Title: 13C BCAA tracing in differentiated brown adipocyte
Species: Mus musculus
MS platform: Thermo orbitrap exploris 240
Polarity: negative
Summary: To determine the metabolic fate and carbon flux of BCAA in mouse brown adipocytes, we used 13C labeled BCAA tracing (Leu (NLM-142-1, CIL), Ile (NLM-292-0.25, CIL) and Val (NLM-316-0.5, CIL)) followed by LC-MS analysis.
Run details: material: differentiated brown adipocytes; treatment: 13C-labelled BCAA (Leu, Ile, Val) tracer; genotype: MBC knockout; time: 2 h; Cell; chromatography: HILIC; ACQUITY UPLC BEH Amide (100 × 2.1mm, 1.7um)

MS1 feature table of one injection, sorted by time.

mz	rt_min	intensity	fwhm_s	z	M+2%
308.048	5.35	6.4e4	7	-	-
230.047	5.37	4.1e5	4	-	-
233.021	5.37	3.7e5	4	-	-
306.033	5.37	3.2e5	4	1	-
388.036	5.37	1.4e5	4	-	-
290.056	5.37	1.1e5	4	-	-
285.094	5.37	9.7e4	4	-	-
319.077	5.37	7.6e4	3	-	-
206.002	5.37	7.4e4	3	-	-
335.121	5.37	7.2e4	6	-	-
312.050	5.37	6.7e4	5	-	-
272.125	5.37	6.5e4	5	-	-
188.036	5.37	6.2e4	3	-	-
227.067	5.39	1.9e5	5	-	-
398.123	5.39	7.6e4	6	-	-
182.032	5.40	2.5e5	5	-	-
296.099	5.40	2.1e5	4	1	-
146.046	5.40	1.9e5	4	-	-
487.214	5.40	7.5e4	2	-	-
279.106	5.40	6.5e4	3	-	-
396.087	5.42	7.4e5	4	1	-
355.073	5.42	6.5e5	5	1	3
155.002	5.42	6.0e5	11	-	-
431.059	5.42	2.3e5	5	1	-
667.191	5.42	1.7e5	3	1	-
418.069	5.42	1.5e5	5	1	-
437.077	5.42	1.4e5	5	1	-
371.046	5.42	1.3e5	4	-	-
92.034	5.42	1.1e5	4	-	-
211.001	5.42	9.8e4	5	-	-
369.068	5.42	8.3e4	4	-	-
247.014	5.42	7.8e4	4	-	-
689.173	5.42	7.0e4	3	-	-
453.050	5.42	6.5e4	4	-	-
513.063	5.43	1.0e5	5	-	-
171.027	5.43	7.5e4	5	-	-
234.976	5.43	6.7e4	37	-	-
219.978	5.47	1.5e5	20	-	-
102.020	5.47	1.3e5	8	-	-
381.009	5.47	1.1e5	9	1	-
374.992	5.47	9.0e4	8	1	-
301.981	5.47	6.7e4	11	-	-
201.026	5.49	7.3e5	38	1	16
174.992	5.50	2.1e5	19	-	-
88.004	5.50	1.4e5	19	-	-
235.954	5.50	1.4e5	17	-	-
143.991	5.50	1.2e5	8	-	-
373.084	5.51	2.3e5	3	1	-
351.102	5.51	2.2e5	3	-	-
194.906	5.51	1.3e5	8	-	-
278.001	5.51	7.7e4	18	-	-
449.070	5.51	7.4e4	3	-	-
124.007	5.53	4.1e5	3	-	-
299.006	5.53	3.5e5	10	-	-
211.001	5.54	1.4e5	3	-	-
223.020	5.54	1.3e5	8	-	-
283.029	5.54	1.3e5	11	-	-
208.985	5.56	6.1e5	3	-	-
363.999	5.56	1.8e5	2	-	-
288.014	5.56	1.5e5	3	-	-
302.073	5.56	1.4e5	5	-	-
181.966	5.56	1.1e5	2	-	-
369.120	5.57	6.1e5	3	1	-
281.997	5.57	4.6e5	7	-	-
346.990	5.57	3.6e5	6	-	-
217.048	5.57	2.7e5	3	-	-
418.000	5.57	2.3e5	2	-	-
543.015	5.57	2.2e5	2	-	-
244.067	5.57	2.0e5	4	-	-
221.984	5.57	1.6e5	3	-	-
368.124	5.57	1.6e5	2	-	-
428.993	5.57	1.3e5	6	-	-
309.108	5.57	1.2e5	7	-	-
266.019	5.57	1.1e5	7	-	-
558.980	5.57	1.1e5	5	-	-
229.135	5.57	9.9e4	4	-	-
493.987	5.57	8.6e4	5	-	-
331.013	5.57	6.8e4	4	-	-
521.033	5.58	6.8e5	5	-	-
181.072	5.58	5.0e5	4	-	-
646.049	5.58	3.2e5	4	-	-
476.117	5.58	2.9e5	4	-	-
411.983	5.58	2.9e5	5	-	-
531.166	5.58	1.5e5	3	-	-
242.043	5.58	9.1e4	4	-	-
124.001	5.58	7.4e4	3	-	-
874.096	5.60	8.6e5	3	1	-
149.046	5.60	5.6e5	4	-	-
278.981	5.60	3.1e5	6	-	-
202.072	5.60	2.5e5	4	-	-
250.021	5.60	1.6e5	3	-	-
374.036	5.60	1.4e5	3	-	-
179.050	5.60	1.3e5	3	-	-
171.103	5.60	7.7e4	56	-	-
532.081	5.60	7.5e4	6	-	-
89.022	5.60	7.2e4	4	-	-
79.957	5.61	8.3e5	5	-	-
146.046	5.61	7.4e5	5	-	-
125.007	5.61	5.6e5	4	-	-
122.976	5.61	4.7e5	4	-	-
125.005	5.61	2.9e5	5	-	-
137.987	5.61	2.7e5	4	-	-
286.060	5.61	2.4e5	4	-	-
305.070	5.61	1.2e5	4	-	-
203.086	5.61	1.1e5	15	-	-
306.087	5.63	4.9e5	6	-	-
293.049	5.63	2.7e5	13	-	-
193.035	5.63	1.8e5	16	-	-
396.018	5.63	1.5e5	5	-	-
537.008	5.63	1.2e5	4	-	-
185.022	5.63	6.8e4	5	-	-
286.978	5.64	6.4e5	6	-	-
364.092	5.64	3.3e5	4	-	-
273.000	5.64	2.5e5	3	-	-
323.079	5.64	2.4e5	4	-	-
199.969	5.64	2.1e5	7	-	-
492.119	5.64	1.7e5	7	-	-
260.980	5.64	1.2e5	16	-	-
427.126	5.64	1.0e5	7	-	-
219.045	5.64	9.7e4	7	-	-
363.999	5.64	9.5e4	3	-	-
377.099	5.64	7.9e4	6	-	-
310.009	5.64	6.6e4	5	-	-
117.056	5.64	6.2e4	24	-	-
87.009	5.66	8.6e5	9	-	-
105.019	5.66	6.9e5	3	-	-
441.145	5.66	6.5e5	3	-	-
296.135	5.66	4.5e5	4	-	-
315.094	5.66	4.5e5	6	-	-
399.096	5.66	4.3e5	3	-	-
261.055	5.66	3.1e5	13	1	-
217.083	5.66	2.7e5	4	-	-
459.109	5.66	2.6e5	3	-	-
179.038	5.66	2.2e5	7	-	-
123.093	5.66	1.5e5	3	-	-
114.936	5.66	1.5e5	8	-	-
258.982	5.66	1.4e5	16	-	-
153.067	5.66	1.4e5	9	-	-
370.081	5.66	1.3e5	13	-	-
225.015	5.66	1.3e5	3	-	-
193.025	5.66	1.3e5	3	-	-
125.900	5.66	1.2e5	4	-	-
163.040	5.66	1.0e5	4	-	-
405.115	5.66	8.8e4	3	-	-
300.093	5.66	8.1e4	8	-	-
144.067	5.66	6.8e4	7	-	-
323.066	5.66	6.6e4	10	-	-
255.072	5.66	6.4e4	8	-	-
136.040	5.66	6.3e4	8	-	-
196.062	5.67	8.2e5	8	1	-
155.002	5.67	7.8e5	15	-	-
326.109	5.67	7.0e5	5	1	18
117.019	5.67	6.4e5	6	1	-
203.091	5.67	6.0e5	5	-	-
75.036	5.67	5.1e5	9	-	-
338.056	5.67	4.8e5	3	1	-
279.078	5.67	4.4e5	5	-	-
442.133	5.67	4.3e5	4	-	-
300.149	5.67	3.6e5	4	-	-
316.130	5.67	3.4e5	3	-	-
376.125	5.67	3.3e5	6	-	-
278.044	5.67	3.1e5	4	-	-
344.072	5.67	2.9e5	5	1	-
420.059	5.67	2.9e5	4	-	-
405.104	5.67	2.8e5	3	-	-
179.051	5.67	1.8e5	11	-	-
263.100	5.67	1.7e5	4	-	-
458.107	5.67	1.4e5	4	-	-
219.065	5.67	1.3e5	4	-	-
361.080	5.67	1.3e5	3	-	-
382.111	5.67	1.2e5	4	-	-
238.025	5.67	1.2e5	3	-	-
316.171	5.67	1.1e5	7	-	-
203.087	5.67	1.1e5	13	-	-
541.112	5.67	1.1e5	3	-	-
464.115	5.67	7.4e4	3	-	-
324.094	5.67	7.1e4	11	-	-
258.055	5.67	6.4e4	9	-	-
193.072	5.68	2.8e5	5	-	-
202.084	5.68	2.2e5	16	-	-
437.123	5.68	2.1e5	4	-	-
285.083	5.68	2.1e5	9	-	-
191.020	5.68	1.8e5	16	-	-
211.039	5.68	1.7e5	3	-	-
171.077	5.68	1.7e5	4	-	-
215.038	5.68	1.7e5	10	-	-
179.060	5.68	1.6e5	11	-	-
360.046	5.68	1.4e5	4	-	-
284.052	5.68	1.3e5	6	-	-
375.140	5.68	1.2e5	4	-	-
321.131	5.68	1.2e5	9	-	-
367.089	5.68	1.1e5	7	-	-
218.103	5.68	8.5e4	12	-	-
366.054	5.68	7.3e4	3	-	-
322.078	5.68	7.2e4	3	-	-
293.069	5.68	6.5e4	5	-	-
76.040	5.70	4.9e5	9	-	-
171.066	5.70	2.5e5	4	-	-
373.135	5.70	2.4e5	5	-	-
463.093	5.70	2.2e5	6	-	-
210.038	5.70	9.1e4	4	-	-
242.059	5.70	8.9e4	15	-	-
147.947	5.70	8.0e4	13	-	-
276.066	5.70	7.3e4	10	-	-
145.014	5.70	6.4e4	15	-	-
73.029	5.71	5.1e5	21	-	-
483.173	5.71	3.0e5	5	-	-
259.120	5.71	2.2e5	5	-	-
214.029	5.71	1.7e5	4	-	-
303.110	5.71	1.0e5	5	-	-
126.056	5.71	8.2e4	12	-	-
374.992	5.71	7.4e4	7	-	-
83.025	5.71	7.3e4	152	-	-
242.045	5.71	6.8e4	8	-	-
469.125	5.73	6.5e5	5	1	-
201.026	5.73	4.3e5	13	1	-
328.107	5.73	4.0e5	10	1	-
333.131	5.73	3.9e5	13	1	-
371.064	5.73	2.3e5	5	-	-
246.050	5.73	1.3e5	5	-	-
311.043	5.73	1.2e5	4	-	-
328.053	5.73	1.1e5	5	-	-
367.119	5.73	1.1e5	10	-	-
243.049	5.73	9.4e4	15	-	-
344.135	5.73	8.0e4	4	-	-
551.128	5.73	7.8e4	4	-	-
325.089	5.73	6.5e4	15	-	-
282.083	5.74	7.1e5	4	1	-
85.029	5.74	6.1e5	8	-	-
225.062	5.74	5.2e5	11	1	-
155.012	5.74	4.9e5	6	-	-
95.014	5.74	3.8e5	6	-	-
481.120	5.74	3.1e5	5	-	-
102.028	5.74	2.9e5	7	-	-
116.929	5.74	2.2e5	22	-	-
268.067	5.74	1.8e5	3	-	-
180.078	5.74	1.7e5	4	-	-
115.040	5.74	1.7e5	15	-	-
153.067	5.74	1.4e5	4	-	-
335.075	5.74	1.3e5	4	-	-
184.028	5.74	1.3e5	10	-	-
135.945	5.74	1.2e5	4	-	-
195.051	5.74	1.1e5	11	-	-
199.038	5.74	1.1e5	4	-	-
163.025	5.74	9.8e4	12	-	-
202.987	5.74	8.5e4	8	-	-
449.108	5.74	8.3e4	7	-	-
336.024	5.74	7.3e4	5	-	-
396.983	5.74	6.8e4	8	-	-
310.114	5.74	6.8e4	10	-	-
301.057	5.76	9.0e5	5	1	-
546.173	5.76	6.1e5	8	-	-
321.080	5.76	5.4e5	8	1	-
269.088	5.76	4.3e5	12	-	-
245.078	5.76	3.9e5	10	1	-
125.024	5.76	3.7e5	4	-	-
271.067	5.76	3.3e5	10	1	-
222.062	5.76	2.8e5	12	-	-
177.040	5.76	2.6e5	8	-	-
321.068	5.76	2.3e5	7	-	-
298.115	5.76	2.0e5	8	-	-
215.040	5.76	2.0e5	11	-	-
205.053	5.76	1.9e5	11	-	-
83.014	5.76	1.9e5	10	-	-
196.002	5.76	1.9e5	7	-	-
290.045	5.76	1.7e5	3	-	-
153.017	5.76	1.6e5	8	-	-
203.074	5.76	1.6e5	13	-	-
401.075	5.76	1.5e5	4	-	-
304.213	5.76	1.5e5	3	-	-
279.089	5.76	1.3e5	6	-	-
403.070	5.76	1.3e5	5	-	-
277.024	5.76	1.1e5	5	-	-
321.013	5.76	9.4e4	4	-	-
419.048	5.76	9.4e4	5	-	-
277.033	5.76	9.2e4	8	-	-
242.078	5.76	9.2e4	9	-	-
419.057	5.76	9.0e4	8	-	-
97.029	5.76	8.6e4	6	-	-
307.084	5.76	8.4e4	7	-	-
261.047	5.76	8.2e4	5	-	-
229.003	5.76	7.6e4	7	-	-
207.045	5.76	7.5e4	3	-	-
387.026	5.76	7.0e4	9	-	-
296.099	5.76	6.9e4	4	-	-
220.996	5.76	6.4e4	10	-	-
299.006	5.77	8.4e5	9	1	-
223.020	5.77	6.1e5	10	1	-
261.059	5.77	3.7e5	6	-	-
165.040	5.77	3.1e5	4	-	-
283.030	5.77	3.0e5	10	-	-
337.055	5.77	2.7e5	10	-	-
225.052	5.77	2.6e5	4	-	-
470.109	5.77	2.5e5	4	-	-
381.009	5.77	2.3e5	10	-	-
337.045	5.77	2.1e5	7	-	-
360.097	5.77	1.5e5	4	-	-
201.038	5.77	1.3e5	8	-	-
320.997	5.77	1.3e5	9	-	-
167.013	5.77	1.1e5	5	-	-
207.051	5.77	1.1e5	10	-	-
173.057	5.77	1.1e5	4	-	-
118.051	5.77	1.1e5	9	-	-
133.014	5.77	1.1e5	22	-	-
473.239	5.77	8.9e4	11	-	-
215.042	5.77	8.8e4	10	-	-
246.981	5.77	8.7e4	12	-	-
235.020	5.77	8.4e4	7	-	-
314.980	5.77	8.4e4	9	-	-
343.062	5.77	8.4e4	6	-	-
91.004	5.77	7.8e4	5	-	-
99.045	5.77	7.4e4	11	-	-
114.936	5.77	7.4e4	8	-	-
267.084	5.77	7.3e4	8	-	-
425.141	5.77	7.1e4	3	-	-
288.120	5.77	6.5e4	4	-	-
221.067	5.79	5.2e5	10	-	-
305.023	5.79	3.0e5	9	-	-
342.082	5.79	2.7e5	3	1	-
238.994	5.79	1.8e5	9	-	-
403.083	5.79	1.4e5	10	-	-
132.030	5.79	1.1e5	4	-	-
263.013	5.79	9.8e4	11	-	-
463.012	5.79	8.9e4	7	-	-
365.089	5.79	7.4e4	15	-	-
159.078	5.79	7.1e4	5	-	-
126.905	5.79	6.8e4	70	-	-
288.062	5.80	1.3e5	8	-	-
116.973	5.80	1.2e5	8	-	-
513.155	5.82	6.7e4	4	-	-
114.056	5.83	8.2e5	4	1	8
333.092	5.83	2.7e5	4	1	-
219.978	5.83	9.2e4	7	-	-
354.048	5.83	7.1e4	3	-	-
146.966	5.84	8.7e5	5	-	-
315.081	5.84	2.8e5	7	1	-
220.007	5.84	1.2e5	5	-	-
116.035	5.86	2.5e5	5	1	18
213.017	5.86	1.5e5	6	-	-
240.036	5.86	1.4e5	7	-	-
237.062	5.86	1.3e5	17	-	-
194.906	5.86	1.2e5	7	-	-
302.073	5.87	7.4e5	5	1	-
235.954	5.87	1.8e5	6	-	-
197.043	5.87	1.7e5	8	-	-
174.992	5.87	1.5e5	13	-	-
143.991	5.87	1.3e5	8	1	-
99.006	5.87	1.2e5	7	-	-
278.001	5.87	9.6e4	6	-	-
157.971	5.87	6.6e4	6	-	-
275.054	5.88	2.0e5	5	-	-
278.929	5.90	1.3e5	2	-	-
252.893	5.91	2.7e5	2	-	-
172.958	5.91	2.2e5	7	-	-
162.940	5.91	1.3e5	2	-	-
94.981	5.91	1.0e5	4	-	-
350.869	5.93	1.6e5	3	-	-
394.859	5.93	1.4e5	3	-	-
179.056	5.94	9.1e5	5	-	-
101.024	5.94	6.4e5	28	-	-
119.017	5.94	6.0e5	5	-	-
221.031	5.94	6.0e5	4	-	-
74.025	5.94	1.4e5	8	-	-
202.072	5.94	1.3e5	6	-	-
102.020	5.94	1.2e5	3	-	-
233.078	5.94	1.0e5	6	-	-
173.057	5.94	7.9e4	12	-	-
644.801	5.94	7.1e4	7	-	-
238.093	5.95	2.9e5	6	-	-
210.963	5.95	2.4e5	5	-	-
238.994	5.95	2.3e5	5	-	-
337.055	5.95	1.5e5	4	-	-
234.085	5.95	1.2e5	5	-	-
132.946	5.95	8.6e4	6	-	-
690.808	5.95	8.5e4	5	-	-
412.957	5.95	8.0e4	8	-	-
686.811	5.97	8.1e5	4	1	56
550.878	5.97	7.8e5	3	1	38
338.929	5.97	7.2e5	3	-	-
452.901	5.97	7.2e5	3	1	26
392.880	5.97	6.8e5	8	1	28
648.855	5.97	5.7e5	4	1	51
784.788	5.97	5.4e5	3	1	74
744.853	5.97	5.1e5	3	-	-
490.857	5.97	5.0e5	7	1	30
588.834	5.97	5.0e5	5	1	44
336.971	5.97	4.8e5	4	-	-
356.941	5.97	4.5e5	3	-	-
436.906	5.97	4.3e5	3	-	-
454.917	5.97	3.4e5	3	-	-
187.001	5.97	3.2e5	4	-	-
434.948	5.97	3.0e5	3	-	-
746.852	5.97	3.0e5	3	-	-
882.765	5.97	2.5e5	3	-	-
159.965	5.97	2.2e5	5	-	-
114.980	5.97	2.1e5	9	-	-
354.924	5.97	2.1e5	3	-	-
532.925	5.97	1.9e5	3	-	-
139.976	5.97	1.9e5	4	-	-
240.952	5.97	1.8e5	3	-	-
